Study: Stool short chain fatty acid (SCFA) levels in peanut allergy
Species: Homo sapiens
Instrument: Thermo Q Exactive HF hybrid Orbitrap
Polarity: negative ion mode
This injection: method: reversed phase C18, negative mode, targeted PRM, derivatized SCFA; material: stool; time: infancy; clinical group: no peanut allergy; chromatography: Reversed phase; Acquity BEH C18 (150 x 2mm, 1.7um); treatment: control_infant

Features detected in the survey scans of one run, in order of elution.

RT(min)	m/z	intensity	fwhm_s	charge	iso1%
10.84	298.0015	9.9e3	4	-	-
10.84	228.9029	9.7e3	32	-	-
10.84	446.9067	9.0e3	3	-	-
10.84	212.9966	8.3e3	5	-	-
10.84	368.8901	8.8e3	5	-	-
10.84	437.0068	8.6e3	3	-	-
10.84	399.0465	8.3e3	4	-	-
10.85	261.0161	7.9e3	2	-	-
10.85	413.0417	7.5e3	2	-	-
10.85	442.9969	6.9e3	2	-	-
10.85	174.9981	1.2e4	6	-	-
10.85	256.8898	1.0e4	3	-	-
10.85	297.0370	8.6e3	6	-	-
10.85	152.9961	8.4e3	7	-	-
10.86	254.8924	1.3e4	4	-	-
10.86	403.2342	1.0e4	3	-	-
10.86	162.9981	8.6e3	6	-	-
10.86	343.8676	8.4e3	1	-	-
10.86	187.1335	8.1e3	2	-	-
10.86	344.0072	7.6e3	3	-	-
10.86	237.0155	8.8e3	9	-	-
10.86	396.9949	8.6e3	3	-	-
10.86	264.9348	8.2e3	2	-	-
10.86	290.9874	8.4e3	2	-	-
10.87	372.9950	2.0e4	12	-	-
10.87	212.9967	9.2e3	3	-	-
10.87	469.0141	8.1e3	3	-	-
10.87	248.9963	8.1e3	6	-	-
10.87	485.0049	7.6e3	3	-	-
10.87	329.2339	1.4e4	2	-	-
10.87	351.1244	1.1e4	2	-	-
10.87	185.1178	8.2e3	5	-	-
10.88	325.8626	1.1e4	6	-	-
10.88	442.8946	8.6e3	6	-	-
10.88	153.9325	7.9e3	2	-	-
10.88	344.9972	1.1e4	3	-	-
10.88	166.0139	8.7e3	4	-	-
10.88	267.9091	7.7e3	2	-	-
10.89	368.9794	7.9e3	2	-	-
10.89	437.0069	7.5e3	2	-	-
10.89	264.9348	8.4e3	2	-	-
10.89	289.0079	8.4e3	4	-	-
10.90	315.0642	1.0e4	18	-	-
10.90	290.9874	8.4e3	1	-	-
10.90	409.0510	8.3e3	3	-	-
10.90	367.0601	8.1e3	3	-	-
10.90	499.0043	8.1e3	3	-	-
10.90	216.9928	8.2e3	4	-	-
10.90	446.9066	8.2e3	5	-	-
10.90	372.9747	6.8e3	2	-	-
10.91	275.1155	1.5e4	2	-	-
10.91	236.9991	1.2e4	19	-	-
10.91	310.9776	1.1e4	3	-	-
10.91	319.0228	1.0e4	16	-	-
10.91	365.0610	9.2e3	5	-	-
10.91	254.9899	8.6e3	9	-	-
10.91	432.9925	7.7e3	2	-	-
10.91	234.9837	6.8e3	3	-	-
10.91	321.1209	1.5e4	3	-	-
10.91	394.9766	1.1e4	6	-	-
10.91	196.9467	8.1e3	3	-	-
10.91	251.0150	8.0e3	3	-	-
10.91	478.9981	7.5e3	2	-	-
10.91	282.9499	7.5e3	2	-	-
10.91	178.9772	7.2e3	5	-	-
10.92	356.9798	9.7e3	3	-	-
10.92	413.0419	7.9e3	3	-	-
10.92	330.8997	7.5e3	2	-	-
10.92	212.9977	1.1e4	3	-	-
10.92	344.9794	9.7e3	4	-	-
10.92	236.9957	7.9e3	6	-	-
10.92	247.0201	7.5e3	3	-	-
10.93	258.9162	9.6e3	8	-	-
10.93	293.0033	1.1e4	15	-	-
10.93	237.9249	7.8e3	4	-	-
10.93	403.2342	1.2e4	3	-	-
10.94	448.9876	8.1e3	3	-	-
10.94	327.1806	8.4e3	3	-	-
10.94	456.9941	7.2e3	2	-	-
10.95	297.0475	2.1e4	3	-	-
10.95	308.9167	9.6e3	7	-	-
10.96	361.0638	2.9e4	3	-	-
10.96	331.0591	9.6e3	3	-	-
10.96	465.0383	7.8e3	3	-	-
10.96	224.9956	7.1e3	4	-	-
10.96	315.0583	1.2e4	2	-	-
10.96	457.0126	7.8e3	2	-	-
10.96	493.0137	7.7e3	5	-	-
10.97	311.8339	8.3e3	2	-	-
10.97	359.0343	7.8e3	3	-	-
10.97	297.0372	7.6e3	3	-	-
10.97	242.9896	8.0e3	3	-	-
10.98	234.7616	8.6e3	2	-	-
